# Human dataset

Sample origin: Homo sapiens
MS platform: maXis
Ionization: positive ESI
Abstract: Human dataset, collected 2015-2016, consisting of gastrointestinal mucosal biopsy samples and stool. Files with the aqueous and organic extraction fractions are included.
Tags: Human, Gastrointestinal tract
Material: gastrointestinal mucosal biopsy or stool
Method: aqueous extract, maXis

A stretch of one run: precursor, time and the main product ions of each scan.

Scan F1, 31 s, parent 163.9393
Ion m/z | rel_int
120.0798 | 100
103.0533 | 76
91.0524 | 13
93.0681 | 8
118.0668 | 5
119.0703 | 5
102.0499 | 4
107.0493 | 4
136.1310 | 3
118.9426 | 3
103.0276 | 2
121.0771 | 2
89.9717 | 2
104.0546 | 2
100.9280 | 2
131.0446 | 2

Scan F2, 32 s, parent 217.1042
Ion m/z | rel_int
217.1035 | 100
170.9118 | 11
174.9384 | 10
168.9256 | 10
109.0242 | 9
180.9092 | 9
136.0731 | 9
103.9113 | 8
176.9333 | 8
156.0066 | 8
151.9344 | 8
118.0603 | 8
90.9093 | 8
161.0999 | 7
169.0626 | 7
130.0613 | 7
159.9163 | 7
154.9260 | 7
182.9146 | 7
98.9864 | 6
194.9541 | 6
178.9681 | 6

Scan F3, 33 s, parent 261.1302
Ion m/z | rel_int
261.1298 | 100
250.8783 | 10
136.0607 | 9
232.8725 | 6
249.8696 | 4
148.0564 | 4
242.8645 | 3
197.1026 | 3
200.0296 | 3
132.1004 | 3
193.0023 | 3
149.0667 | 3
178.0651 | 3
258.8496 | 3
141.9577 | 3
206.8823 | 3
213.9580 | 3
149.0400 | 3
205.1163 | 3
240.0045 | 3
199.0946 | 3
119.0360 | 3

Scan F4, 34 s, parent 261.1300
Ion m/z | rel_int
261.1289 | 100
136.0593 | 14
250.8773 | 8
170.9096 | 8
120.0777 | 6
119.0375 | 5
135.0501 | 5
249.8719 | 5
232.8708 | 4
184.9553 | 4
117.0732 | 4
250.9287 | 4
170.0254 | 3
159.8007 | 3
214.8544 | 3
154.9408 | 3
241.9608 | 3
246.0407 | 3
95.0357 | 3
157.0909 | 3
162.8987 | 3
164.0577 | 3

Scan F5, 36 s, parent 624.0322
Ion m/z | rel_int
622.0289 | 100
540.0045 | 11
477.9874 | 4
558.0141 | 3
455.9856 | 2
393.9692 | 2
475.9918 | 2

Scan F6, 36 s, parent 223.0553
Ion m/z | rel_int
149.0215 | 100
186.0880 | 87
185.0812 | 79
107.0584 | 41
120.0802 | 35
150.0246 | 28
108.0678 | 23
187.0914 | 21
170.0717 | 20
221.0557 | 19
121.0269 | 19
184.0702 | 13
169.0599 | 12
114.9502 | 10
132.9699 | 10
185.1212 | 10
140.0293 | 8
143.0611 | 8
89.8624 | 8
181.1070 | 8
134.0655 | 8
109.0677 | 8

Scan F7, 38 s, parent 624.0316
Ion m/z | rel_int
622.0286 | 100
540.0047 | 10
477.9879 | 4
558.0147 | 4
475.9919 | 3
393.9688 | 3
455.9857 | 3
624.0322 | 2

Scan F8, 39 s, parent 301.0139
Ion m/z | rel_int
186.0886 | 100
185.0808 | 54
221.0578 | 53
108.0671 | 29
219.0416 | 20
204.0307 | 17
223.0558 | 15
107.0592 | 12
187.0924 | 12
222.0597 | 8
169.0606 | 8
159.0784 | 8
206.0282 | 7
158.0712 | 4
170.0692 | 4
220.0502 | 4
142.0508 | 3
184.0705 | 3
224.0571 | 3
180.0353 | 3
160.0854 | 3
130.0674 | 2

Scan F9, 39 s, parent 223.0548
Ion m/z | rel_int
149.0215 | 100
186.0882 | 80
185.0805 | 70
108.0668 | 63
97.9663 | 28
150.0260 | 22
121.0281 | 18
107.0586 | 15
223.0530 | 15
158.0741 | 13
159.0756 | 13
187.0918 | 12
169.0640 | 12
120.0797 | 11
221.0589 | 10
141.9582 | 9
143.0611 | 8
205.9456 | 8
166.2058 | 8
109.0693 | 7
201.9402 | 7
66.9508 | 7

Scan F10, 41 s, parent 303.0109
Ion m/z | rel_int
186.0886 | 100
221.0572 | 53
185.0811 | 52
108.0669 | 27
223.0545 | 24
107.0594 | 14
204.0307 | 13
187.0912 | 13
222.0582 | 11
169.0620 | 10
206.0275 | 8
224.0573 | 6
219.0427 | 5
159.0771 | 5
170.0686 | 4
158.0676 | 2
188.0963 | 2
134.0672 | 2

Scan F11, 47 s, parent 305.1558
Ion m/z | rel_int
305.1548 | 100
186.0867 | 32
108.0662 | 21
185.0826 | 19
187.0906 | 12
223.0549 | 12
224.0578 | 7
190.8680 | 7
170.0613 | 7
206.0231 | 6
142.0287 | 6
107.0557 | 6
178.0677 | 6
187.1281 | 6
169.0593 | 5
191.8799 | 5
189.8752 | 5
303.1933 | 5
136.9323 | 5
241.0494 | 5
145.0976 | 4
276.9062 | 4

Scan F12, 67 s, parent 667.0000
Ion m/z | rel_int
622.0255 | 100
540.0065 | 14
623.0281 | 14
624.0270 | 5
602.0206 | 3
393.9697 | 3
331.9621 | 3
475.9932 | 2
558.0190 | 2
405.7415 | 2
519.9932 | 2
395.9621 | 2

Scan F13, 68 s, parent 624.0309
Ion m/z | rel_int
622.0290 | 100
540.0042 | 10
558.0150 | 4
477.9874 | 4
475.9922 | 3
455.9850 | 3
393.9688 | 3
624.0331 | 2

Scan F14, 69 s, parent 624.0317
Ion m/z | rel_int
622.0288 | 100
540.0040 | 11
477.9874 | 5
558.0144 | 4
393.9692 | 3
475.9919 | 3
455.9849 | 3
624.0316 | 2
413.9757 | 2

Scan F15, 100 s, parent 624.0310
Ion m/z | rel_int
622.0286 | 100
540.0042 | 12
477.9879 | 5
558.0142 | 4
393.9692 | 3
455.9866 | 3
475.9927 | 3

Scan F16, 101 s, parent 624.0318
Ion m/z | rel_int
622.0290 | 100
540.0049 | 12
558.0147 | 4
477.9877 | 4
393.9678 | 3
475.9914 | 2
455.9851 | 2
624.0309 | 2

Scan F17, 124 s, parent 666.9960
Ion m/z | rel_int
622.0263 | 100
623.0303 | 20
540.0058 | 10
477.9905 | 6
455.9830 | 6
415.9733 | 4
624.0309 | 4
413.9846 | 4
558.0130 | 4
496.0026 | 3
602.0163 | 3
602.0671 | 2
549.9376 | 2
461.1594 | 2
391.9688 | 2
266.9875 | 2
432.3786 | 2
623.1053 | 2

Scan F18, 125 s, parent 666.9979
Ion m/z | rel_int
622.0272 | 100
540.0025 | 13
623.0267 | 11
624.0323 | 9
602.0114 | 5
558.0065 | 4
477.9844 | 4
331.9522 | 4
622.1218 | 3
603.0198 | 3
492.0398 | 3
541.0034 | 3
589.9019 | 2
622.1898 | 2
183.9538 | 2
437.1535 | 2
562.0112 | 2
631.9370 | 2
339.9134 | 2
455.9860 | 2
112.0460 | 2
560.6078 | 2

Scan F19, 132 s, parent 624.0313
Ion m/z | rel_int
622.0291 | 100
540.0041 | 12
477.9874 | 5
558.0142 | 4
393.9695 | 3
475.9909 | 3
455.9851 | 3
624.0322 | 2

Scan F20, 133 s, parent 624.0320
Ion m/z | rel_int
622.0284 | 100
540.0048 | 12
477.9877 | 5
558.0154 | 4
455.9850 | 3
393.9693 | 3
413.9765 | 2
624.0309 | 2
475.9909 | 2

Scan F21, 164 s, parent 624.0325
Ion m/z | rel_int
622.0287 | 100
540.0046 | 12
477.9885 | 5
558.0151 | 4
475.9912 | 3
393.9691 | 3
455.9865 | 3
624.0311 | 2

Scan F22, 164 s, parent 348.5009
Ion m/z | rel_int
120.0797 | 100
110.0700 | 95
173.0428 | 73
134.9857 | 72
272.1638 | 72
264.0564 | 71
152.0374 | 70
261.1060 | 70
136.0755 | 69
154.9766 | 68
290.1701 | 68
136.0546 | 66
203.1171 | 65
140.0790 | 64
156.0786 | 64
172.0610 | 64
181.1072 | 64
250.8406 | 64
110.0186 | 63
247.1051 | 61
309.1427 | 60
134.9301 | 58

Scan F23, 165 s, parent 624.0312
Ion m/z | rel_int
622.0286 | 100
540.0054 | 14
477.9888 | 5
558.0140 | 5
393.9696 | 4
475.9916 | 3
455.9858 | 3
413.9742 | 3
331.9520 | 2
415.9709 | 2

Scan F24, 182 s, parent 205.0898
Ion m/z | rel_int
145.0160 | 100
139.0509 | 62
161.0627 | 48
163.0279 | 39
100.9890 | 26
142.9994 | 23
113.0336 | 19
181.0364 | 17
183.0785 | 16
119.0029 | 14
189.0414 | 14
116.9828 | 13
170.0461 | 10
205.0909 | 10
98.9738 | 10
140.0576 | 10
104.0288 | 10
117.0413 | 10
148.0588 | 10
103.0700 | 9
95.0249 | 9
188.8795 | 9

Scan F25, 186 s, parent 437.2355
Ion m/z | rel_int
437.2345 | 100
207.1082 | 11
217.1419 | 8
327.1645 | 8
161.0040 | 8
231.8467 | 7
282.9825 | 7
395.1413 | 7
97.9718 | 7
259.0927 | 7
366.2029 | 7
175.0094 | 7
141.9577 | 7
237.1032 | 7
125.0440 | 7
344.8973 | 7
165.0138 | 6
184.9689 | 6
226.1063 | 6
120.0775 | 6
210.9852 | 6
246.9457 | 6

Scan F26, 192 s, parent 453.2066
Ion m/z | rel_int
453.2067 | 100
129.1008 | 28
102.0555 | 18
167.1169 | 18
132.1072 | 15
347.0750 | 14
118.0905 | 14
358.1682 | 14
436.4431 | 13
172.0766 | 13
141.1277 | 13
123.9970 | 12
176.1182 | 12
418.8913 | 12
171.0705 | 12
188.1127 | 12
91.9948 | 12
125.8276 | 12
148.9406 | 11
169.0936 | 11
193.0824 | 11
268.1484 | 11

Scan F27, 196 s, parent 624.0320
Ion m/z | rel_int
622.0289 | 100
540.0052 | 13
477.9877 | 5
558.0146 | 4
393.9695 | 3
455.9848 | 3
475.9928 | 2
624.0309 | 2
413.9751 | 2

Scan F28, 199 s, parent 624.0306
Ion m/z | rel_int
622.0285 | 100
540.0045 | 12
477.9876 | 5
558.0154 | 4
393.9693 | 3
455.9857 | 3
475.9922 | 3
331.9521 | 2
624.0325 | 2

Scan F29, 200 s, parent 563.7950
Ion m/z | rel_int
129.1006 | 100
227.1020 | 63
155.0802 | 57
141.1009 | 41
268.1261 | 39
127.0828 | 36
147.1129 | 34
257.1609 | 33
240.1310 | 33
185.0898 | 32
195.1139 | 31
312.1542 | 29
212.1360 | 27
199.1070 | 27
201.0673 | 26
427.1657 | 26
197.1270 | 25
167.0802 | 25
388.1668 | 24
468.1864 | 24
173.0718 | 23
527.2342 | 23

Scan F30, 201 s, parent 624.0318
Ion m/z | rel_int
622.0289 | 100
540.0048 | 12
477.9876 | 4
558.0146 | 4
475.9906 | 3
393.9693 | 3
455.9855 | 3
624.0316 | 2

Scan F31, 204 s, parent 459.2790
Ion m/z | rel_int
133.0850 | 100
134.0868 | 29
136.0741 | 26
177.1126 | 25
129.1006 | 23
210.1621 | 22
131.0710 | 22
147.1123 | 19
231.1257 | 18
173.0782 | 18
253.1613 | 17
201.1229 | 16
337.7036 | 16
167.1606 | 15
286.1783 | 15
213.0460 | 15
110.0692 | 14
171.1080 | 14
177.0666 | 14
186.1305 | 14
221.1379 | 14
283.1705 | 14

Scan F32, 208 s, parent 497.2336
Ion m/z | rel_int
497.2332 | 100
110.0702 | 28
120.0797 | 26
259.1312 | 21
465.2081 | 21
199.1058 | 20
493.1952 | 19
293.1678 | 19
341.9874 | 18
232.0761 | 18
169.1315 | 18
423.2437 | 18
352.1709 | 17
309.1731 | 16
410.7059 | 16
181.0912 | 15
153.0627 | 14
376.9922 | 14
258.1045 | 13
283.1065 | 12
231.0968 | 12
155.0887 | 12

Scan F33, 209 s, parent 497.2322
Ion m/z | rel_int
497.2328 | 100
258.1053 | 10
213.1273 | 9
183.1137 | 9
469.2706 | 9
175.1489 | 8
318.6778 | 8
359.9930 | 8
247.1146 | 7
272.1713 | 7
156.1159 | 7
356.1435 | 7
416.6975 | 7
221.0759 | 7
321.6619 | 7
380.2304 | 7
271.1352 | 7
341.2488 | 7
96.0792 | 7
225.1942 | 7
302.1975 | 7
184.1485 | 7

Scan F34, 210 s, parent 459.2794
Ion m/z | rel_int
133.0851 | 100
177.1123 | 33
133.1064 | 19
173.0816 | 17
340.9792 | 16
134.0888 | 13
131.0694 | 12
129.1012 | 11
349.1560 | 10
327.1755 | 10
170.0649 | 9
198.0846 | 9
227.1732 | 9
79.8738 | 9
214.1588 | 9
83.0437 | 9
227.1161 | 9
172.0332 | 8
252.1552 | 8
315.1498 | 8
185.0987 | 8
384.1163 | 8

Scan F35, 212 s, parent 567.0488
Ion m/z | rel_int
156.0105 | 100
285.0196 | 89
108.0436 | 10
286.0218 | 10
287.0176 | 9
157.0150 | 5
199.1051 | 3
129.1028 | 3
155.0816 | 3
173.1268 | 3
251.1160 | 3
92.0500 | 2
340.1868 | 2
227.1017 | 2
127.0840 | 2
173.0724 | 2
130.1031 | 2
341.1971 | 2
254.1509 | 2

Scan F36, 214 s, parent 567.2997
Ion m/z | rel_int
156.0104 | 100
285.0196 | 91
287.0170 | 14
286.0226 | 9
108.0436 | 8
157.0127 | 5
92.0492 | 2

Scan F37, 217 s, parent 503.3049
Ion m/z | rel_int
133.0852 | 100
129.1028 | 42
120.0775 | 26
219.1198 | 24
177.1091 | 24
110.0713 | 22
131.0660 | 22
251.1555 | 22
185.1014 | 22
136.0757 | 20
255.0992 | 19
477.1974 | 19
164.1163 | 18
157.1283 | 16
325.1364 | 15
134.0894 | 15
333.8426 | 14
467.1834 | 14
385.8011 | 14
175.0957 | 14
211.1370 | 14
295.1757 | 14

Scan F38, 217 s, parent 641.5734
Ion m/z | rel_int
129.1017 | 100
315.2007 | 55
216.1330 | 43
227.1005 | 39
199.1077 | 38
226.1176 | 31
256.1628 | 29
198.1217 | 28
377.1487 | 23
297.1956 | 21
498.2661 | 21
155.0811 | 20
230.1481 | 17
370.1730 | 17
241.1255 | 15
269.1258 | 14
138.1235 | 14
325.1835 | 14
602.0186 | 14
540.3204 | 14
115.0863 | 13
316.2061 | 13

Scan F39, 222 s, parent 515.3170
Ion m/z | rel_int
285.1537 | 100
186.1224 | 72
356.2256 | 48
171.1098 | 46
172.0708 | 46
129.0996 | 42
226.1163 | 40
339.1974 | 28
286.1416 | 25
243.1433 | 25
240.1299 | 23
384.2231 | 22
169.0928 | 22
186.1586 | 22
136.0736 | 21
110.0707 | 20
155.0448 | 19
488.2772 | 18
207.1083 | 18
143.1151 | 17
159.0917 | 17
271.1406 | 17

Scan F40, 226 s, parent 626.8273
Ion m/z | rel_int
624.0319 | 100
440.7283 | 31
623.0299 | 26
129.1005 | 25
272.1573 | 24
542.0136 | 23
159.0750 | 22
373.2072 | 20
625.0339 | 19
215.1367 | 19
597.2891 | 14
227.1021 | 12
209.0908 | 11
491.2553 | 11
167.0828 | 11
398.1944 | 10
187.1468 | 10
197.1271 | 9
130.1040 | 9
258.1385 | 9
622.0192 | 9
622.0637 | 9

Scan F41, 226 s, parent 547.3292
Ion m/z | rel_int
133.0856 | 100
129.0993 | 98
120.0791 | 66
177.1096 | 47
187.1432 | 41
240.1304 | 38
136.0742 | 38
207.1087 | 37
134.0886 | 36
130.1017 | 33
187.0681 | 33
110.0699 | 31
226.1176 | 28
173.0906 | 27
213.0853 | 27
241.1183 | 27
242.1818 | 26
456.1972 | 26
228.1353 | 25
215.1378 | 24
356.1603 | 23
223.1109 | 23

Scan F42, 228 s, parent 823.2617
Ion m/z | rel_int
129.1014 | 100
226.1162 | 49
213.0867 | 29
244.1280 | 27
120.0792 | 16
530.1915 | 14
130.1035 | 12
569.2560 | 12
240.1352 | 11
327.1971 | 10
187.0693 | 10
719.4132 | 10
207.1117 | 10
230.1110 | 9
757.3125 | 9
500.2188 | 9
227.1218 | 9
592.6371 | 9
773.3104 | 9
230.1504 | 9
344.1259 | 9
104.0527 | 8

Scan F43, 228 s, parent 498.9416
Ion m/z | rel_int
237.1333 | 100
166.0610 | 50
110.0703 | 42
132.1006 | 41
220.1071 | 39
251.1488 | 37
350.2192 | 33
451.2621 | 28
209.1380 | 24
199.1063 | 23
238.1364 | 22
203.1385 | 19
356.1407 | 18
227.1013 | 18
240.1300 | 18
164.1181 | 16
129.1005 | 15
223.1537 | 14
145.0963 | 13
352.1964 | 12
351.2195 | 10
185.1255 | 10

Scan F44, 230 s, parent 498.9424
Ion m/z | rel_int
237.1331 | 100
166.0593 | 54
350.2164 | 42
132.1008 | 33
110.0701 | 28
199.1048 | 27
223.1518 | 27
220.1080 | 26
209.1376 | 26
451.2652 | 22
129.1022 | 18
227.1037 | 18
356.1440 | 17
240.1365 | 16
238.1325 | 16
215.1372 | 15
145.0974 | 14
164.1173 | 14
251.1507 | 14
178.1308 | 12
380.1888 | 12
352.1948 | 12

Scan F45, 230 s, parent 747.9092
Ion m/z | rel_int
237.1332 | 100
166.0608 | 42
350.2148 | 41
238.1352 | 33
451.2628 | 28
227.0982 | 27
484.2349 | 24
705.9835 | 20
240.1305 | 19
747.9109 | 18
129.1021 | 17
251.1447 | 17
209.1419 | 17
220.1028 | 16
498.2722 | 15
223.1465 | 14
173.0908 | 14
581.3198 | 14
622.0297 | 14
297.1461 | 13
110.0714 | 13
257.1638 | 13

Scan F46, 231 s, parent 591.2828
Ion m/z | rel_int
308.1699 | 100
110.0696 | 65
212.1011 | 60
467.1868 | 41
238.1176 | 39
132.1009 | 37
209.1402 | 30
397.2059 | 24
237.1322 | 23
203.1361 | 23
283.1358 | 19
209.1011 | 18
138.0660 | 17
158.0937 | 17
309.1737 | 16
352.1632 | 14
407.2383 | 14
538.2218 | 13
290.1586 | 13
213.1054 | 13
104.0515 | 12
414.2329 | 12

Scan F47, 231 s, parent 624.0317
Ion m/z | rel_int
622.0287 | 100
540.0050 | 12
477.9873 | 5
558.0153 | 4
475.9933 | 3
393.9683 | 3
455.9845 | 3
624.0307 | 2
415.9713 | 2

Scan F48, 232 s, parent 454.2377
Ion m/z | rel_int
280.1402 | 100
110.0712 | 90
120.0792 | 57
255.1446 | 38
156.0748 | 37
141.1012 | 34
423.2329 | 33
393.2210 | 31
169.0974 | 30
262.1273 | 26
111.0712 | 19
298.1327 | 18
326.1809 | 17
251.1490 | 17
155.0788 | 15
209.0973 | 13
143.1167 | 13
136.0743 | 12
105.0389 | 12
183.1459 | 12
281.1389 | 12
103.0531 | 11

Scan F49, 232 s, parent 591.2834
Ion m/z | rel_int
308.1703 | 100
212.1015 | 86
110.0700 | 85
467.1814 | 56
237.1330 | 41
132.0997 | 40
209.1392 | 38
238.1156 | 35
407.2366 | 35
209.1037 | 34
351.2029 | 26
352.2018 | 26
309.1691 | 26
188.0908 | 23
397.2064 | 22
414.2295 | 22
167.0823 | 21
268.1743 | 20
477.2180 | 19
129.0997 | 19
408.2356 | 19
280.1765 | 18

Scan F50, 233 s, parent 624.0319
Ion m/z | rel_int
622.0284 | 100
540.0050 | 11
477.9879 | 5
558.0157 | 3
475.9918 | 3
455.9854 | 3
393.9686 | 2
624.0311 | 2
331.9524 | 2

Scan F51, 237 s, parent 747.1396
Ion m/z | rel_int
129.1020 | 100
740.3934 | 90
492.2800 | 64
136.0733 | 61
370.6975 | 48
258.1420 | 42
155.0787 | 42
741.3978 | 38
199.1069 | 36
237.1200 | 35
192.1087 | 34
265.1113 | 33
230.1521 | 33
201.1214 | 32
393.2173 | 32
197.1254 | 30
421.2270 | 29
586.3124 | 29
250.1181 | 29
238.1286 | 28
547.2910 | 28
688.4063 | 27

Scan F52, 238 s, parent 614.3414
Ion m/z | rel_int
614.3430 | 100
129.1007 | 79
110.0698 | 73
136.0777 | 39
199.1078 | 38
545.2231 | 38
226.0809 | 37
185.1270 | 36
215.0998 | 35
159.0703 | 35
104.0483 | 33
240.1299 | 33
523.2838 | 33
298.1371 | 31
169.1358 | 30
187.1063 | 30
120.0786 | 30
217.0811 | 29
524.6852 | 28
169.0954 | 28
226.1596 | 28
565.2983 | 27

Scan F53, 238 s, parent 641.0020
Ion m/z | rel_int
185.1621 | 100
129.1022 | 80
488.2835 | 67
136.0720 | 49
213.1589 | 46
110.0707 | 40
159.0897 | 37
602.0154 | 34
304.1642 | 29
216.0974 | 29
371.1493 | 28
187.1433 | 28
175.1186 | 27
215.1332 | 27
228.1678 | 25
202.0830 | 24
300.1931 | 24
185.0940 | 24
272.1214 | 24
287.1320 | 24
173.1256 | 23
199.1101 | 23

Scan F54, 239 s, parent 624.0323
Ion m/z | rel_int
622.0285 | 100
540.0054 | 12
477.9882 | 5
558.0148 | 5
475.9916 | 4
455.9854 | 3
393.9694 | 3
624.0320 | 2
331.9522 | 2
413.9751 | 2

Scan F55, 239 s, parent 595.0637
Ion m/z | rel_int
129.1012 | 100
217.1349 | 53
211.1441 | 52
120.0794 | 47
186.1209 | 38
172.1130 | 37
473.2714 | 29
183.1471 | 28
244.0874 | 27
357.1752 | 27
239.1492 | 27
268.1835 | 26
198.0833 | 26
311.1736 | 25
284.1039 | 25
101.0707 | 24
298.1707 | 24
218.1361 | 23
267.1809 | 23
195.0771 | 22
459.1864 | 22
155.0819 | 22

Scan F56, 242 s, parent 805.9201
Ion m/z | rel_int
157.1316 | 100
356.1902 | 57
310.1756 | 57
129.1002 | 51
257.1589 | 45
185.1279 | 35
328.1952 | 34
805.9268 | 33
243.1079 | 32
158.1341 | 29
441.2781 | 25
285.1544 | 24
556.3082 | 24
560.2621 | 22
558.2805 | 18
240.1341 | 17
371.2002 | 17
327.1657 | 16
423.2552 | 16
293.1437 | 16
227.1387 | 16
408.2160 | 15

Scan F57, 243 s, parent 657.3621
Ion m/z | rel_int
657.3644 | 100
129.1045 | 11
120.0808 | 8
212.1041 | 7
603.3264 | 6
226.1496 | 6
521.2578 | 5
357.1531 | 5
300.1793 | 5
312.1890 | 5
148.0782 | 5
525.2363 | 5
155.0784 | 5
230.1561 | 5
185.1311 | 5
102.0514 | 5
588.2319 | 5
116.0345 | 5
270.1866 | 5
187.0482 | 5
232.1131 | 5
648.3167 | 5

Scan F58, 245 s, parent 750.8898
Ion m/z | rel_int
129.1015 | 100
492.2807 | 74
378.1978 | 50
393.2108 | 48
169.1330 | 35
230.1462 | 32
155.0791 | 32
268.1280 | 30
197.1278 | 27
428.7216 | 27
226.1189 | 25
601.3146 | 24
237.1214 | 23
474.2717 | 23
136.0741 | 23
658.3392 | 23
240.1308 | 22
323.1696 | 22
173.1269 | 22
646.3583 | 22
227.1007 | 21
433.2258 | 21

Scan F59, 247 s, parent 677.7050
Ion m/z | rel_int
226.0801 | 100
235.1147 | 61
244.0918 | 59
129.1013 | 39
650.3573 | 32
166.0586 | 31
369.2077 | 29
110.0715 | 28
363.2155 | 28
112.0381 | 26
130.0476 | 26
343.1603 | 25
315.1678 | 23
138.1259 | 22
183.1486 | 21
266.1604 | 21
519.7983 | 21
245.0954 | 20
256.1334 | 20
520.2971 | 20
632.3517 | 20
238.1187 | 19

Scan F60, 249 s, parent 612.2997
Ion m/z | rel_int
211.1433 | 100
237.1205 | 86
136.0741 | 53
310.2106 | 34
110.0705 | 33
162.1016 | 26
540.7480 | 24
183.1482 | 24
265.1152 | 23
235.1159 | 23
129.1012 | 23
215.1395 | 19
192.0991 | 17
140.0670 | 17
238.1228 | 17
159.1133 | 17
245.1290 | 16
147.1082 | 15
226.1496 | 14
590.3338 | 14
285.1682 | 14
382.1880 | 13

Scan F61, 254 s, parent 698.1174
Ion m/z | rel_int
169.1315 | 100
197.1271 | 63
215.1389 | 62
187.1434 | 37
129.1015 | 24
310.2108 | 21
199.1057 | 18
289.1874 | 18
584.2753 | 18
198.1307 | 17
638.3033 | 17
356.1569 | 15
120.0780 | 14
147.1120 | 14
221.1225 | 13
686.3159 | 12
143.1194 | 12
226.1145 | 11
228.1298 | 11
142.1211 | 11
218.1499 | 11
136.0731 | 11

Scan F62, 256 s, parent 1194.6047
Ion m/z | rel_int
356.1387 | 100
912.4160 | 93
549.2603 | 72
156.0759 | 68
1194.6029 | 63
910.4562 | 55
456.7162 | 53
136.0740 | 53
126.0526 | 51
910.9558 | 50
911.4509 | 47
457.2153 | 44
913.4261 | 39
420.2239 | 38
606.3237 | 36
468.2461 | 35
485.1792 | 35
428.2503 | 35
362.1400 | 34
380.1443 | 34
129.0985 | 33
257.1535 | 30

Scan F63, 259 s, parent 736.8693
Ion m/z | rel_int
244.0915 | 100
203.1379 | 97
159.0918 | 70
132.1014 | 58
315.1290 | 56
187.0704 | 49
102.0547 | 38
245.0882 | 34
464.7270 | 33
568.2893 | 32
635.8100 | 27
110.0679 | 26
667.3522 | 25
217.0819 | 25
457.2155 | 24
214.1201 | 23
186.1219 | 23
355.1777 | 23
160.0954 | 23
585.3210 | 22
471.2681 | 21
493.2458 | 20
